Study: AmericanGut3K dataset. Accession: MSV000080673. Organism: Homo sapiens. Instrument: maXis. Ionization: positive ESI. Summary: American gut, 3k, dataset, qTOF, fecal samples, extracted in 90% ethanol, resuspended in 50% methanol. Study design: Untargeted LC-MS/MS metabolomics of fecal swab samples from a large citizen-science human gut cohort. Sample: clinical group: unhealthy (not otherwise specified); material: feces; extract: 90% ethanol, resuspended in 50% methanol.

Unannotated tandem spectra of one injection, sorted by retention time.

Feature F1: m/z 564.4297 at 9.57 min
strong (>30%): 310.3094 561.3265 562.3271 564.4263
medium (5-30%): 282.2831 327.3403 551.0338 561.5463 562.4006 562.5502

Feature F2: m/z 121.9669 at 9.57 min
strong (>30%): 121.9656
medium (5-30%): 82.0675 107.0607

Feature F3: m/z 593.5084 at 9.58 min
strong (>30%): 292.3017 576.5704 593.5068
medium (5-30%): 236.2353 252.2649 264.2761 310.3138 577.5702 590.3824 590.5329

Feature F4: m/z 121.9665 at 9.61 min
strong (>30%): 121.9651
medium (5-30%): 82.0638 96.0765

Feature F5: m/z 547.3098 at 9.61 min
strong (>30%): 479.3217 544.4958 545.3621 545.4026
medium (5-30%): 165.0977 227.1792 465.3251 545.4937 545.5493 547.3129

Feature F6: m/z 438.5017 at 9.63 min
strong (>30%): 98.9833
medium (5-30%): 100.9871 436.3950 438.5067

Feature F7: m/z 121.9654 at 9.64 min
strong (>30%): 121.9660
weak (<5%): 103.9528

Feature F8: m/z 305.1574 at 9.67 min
strong (>30%): 305.1566
medium (5-30%): 113.0596 303.1265
weak (<5%): 91.0523 115.0540 125.0722 138.0880

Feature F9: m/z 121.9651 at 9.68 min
strong (>30%): 121.9658
medium (5-30%): 83.0566 110.8897

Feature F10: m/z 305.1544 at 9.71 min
strong (>30%): 305.1567
medium (5-30%): 91.0533 113.0571
weak (<5%): 80.0489 92.0595 158.0668 221.0779 222.0607 267.1776 303.2948

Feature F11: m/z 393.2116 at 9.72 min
strong (>30%): 393.2091
medium (5-30%): 155.0111 177.1081 322.9727 391.2422 391.3458 391.3916
weak (<5%): 391.1812

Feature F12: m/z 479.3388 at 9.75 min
strong (>30%): 98.9837 476.4250 477.4279
medium (5-30%): 124.9342 256.2659 311.1382 435.3528
weak (<5%): 257.2641 350.2984

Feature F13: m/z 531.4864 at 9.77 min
strong (>30%): 531.4892
medium (5-30%): 487.3420 515.5309 528.5115
weak (<5%): 305.2924 392.8904 476.4121 528.4525 529.2989 529.4230

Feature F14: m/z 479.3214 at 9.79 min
strong (>30%): 476.4233 477.4317 479.3260
medium (5-30%): 98.9844 124.9403 267.1718 311.1359
weak (<5%): 240.1752 322.2538

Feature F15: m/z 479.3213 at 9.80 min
strong (>30%): 476.4268 477.4273 479.3242
medium (5-30%): 98.9821 124.9386
weak (<5%): 267.1709 409.4384

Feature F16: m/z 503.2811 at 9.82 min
strong (>30%): 503.2819
medium (5-30%): 101.0688 288.2683 352.2906 352.4041 399.2341 448.3962 501.3418 501.3707 501.5206

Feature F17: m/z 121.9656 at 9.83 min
strong (>30%): 121.9654
weak (<5%): 101.8325 102.8307

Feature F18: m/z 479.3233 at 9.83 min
strong (>30%): 476.4268 477.4288 479.3224
medium (5-30%): 98.9833
weak (<5%): 311.1388 348.2721

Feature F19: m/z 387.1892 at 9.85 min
strong (>30%): 368.3875 387.1947
medium (5-30%): 83.0856 259.0893 350.3800 371.2288 385.1855 385.2558 385.2963 385.3851

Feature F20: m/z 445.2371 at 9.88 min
strong (>30%): 443.3388 445.2411
medium (5-30%): 195.0922 280.0713 287.1040 318.9954 429.4046 442.7352 443.3000 443.4359

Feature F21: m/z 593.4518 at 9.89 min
strong (>30%): 593.4507
medium (5-30%): 117.0908 134.0964 231.2184 310.3078 590.3920 590.4868 591.3613 591.4230 591.5832

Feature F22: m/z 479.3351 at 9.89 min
strong (>30%): 476.4249 477.4300
medium (5-30%): 98.9841
weak (<5%): 311.1305 435.3608

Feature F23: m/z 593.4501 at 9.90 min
strong (>30%): 593.4555
medium (5-30%): 175.1248 240.1655 247.8344 426.3357 589.4755 590.3612 590.5307 591.3937 591.5393

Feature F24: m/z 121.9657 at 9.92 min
strong (>30%): 121.9664
weak (<5%): 83.0557

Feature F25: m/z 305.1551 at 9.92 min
strong (>30%): 305.1573
medium (5-30%): 91.0537 162.0338 190.0230 247.1148 303.1875
weak (<5%): 82.0231 85.1024 101.0671 303.1394

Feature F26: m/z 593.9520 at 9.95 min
strong (>30%): 593.9523
medium (5-30%): 81.0309 158.9615 219.1350 310.3116 311.3237 355.0463 380.2656 481.3441 591.3774

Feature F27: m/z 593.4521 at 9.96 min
strong (>30%): 593.4546
medium (5-30%): 99.1147 113.1294 170.0300 387.1927 457.3399 508.2635 531.2682 590.5594 591.4380

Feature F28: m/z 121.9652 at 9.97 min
strong (>30%): 121.9651
weak (<5%): 83.0557

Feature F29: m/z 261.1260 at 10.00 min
strong (>30%): 261.1288
medium (5-30%): 122.9840 192.0624

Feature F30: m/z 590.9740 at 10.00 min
strong (>30%): 215.1395 310.3122 425.0208 436.9742 536.6611 587.4064 587.5461 588.3842 589.3389 589.3900
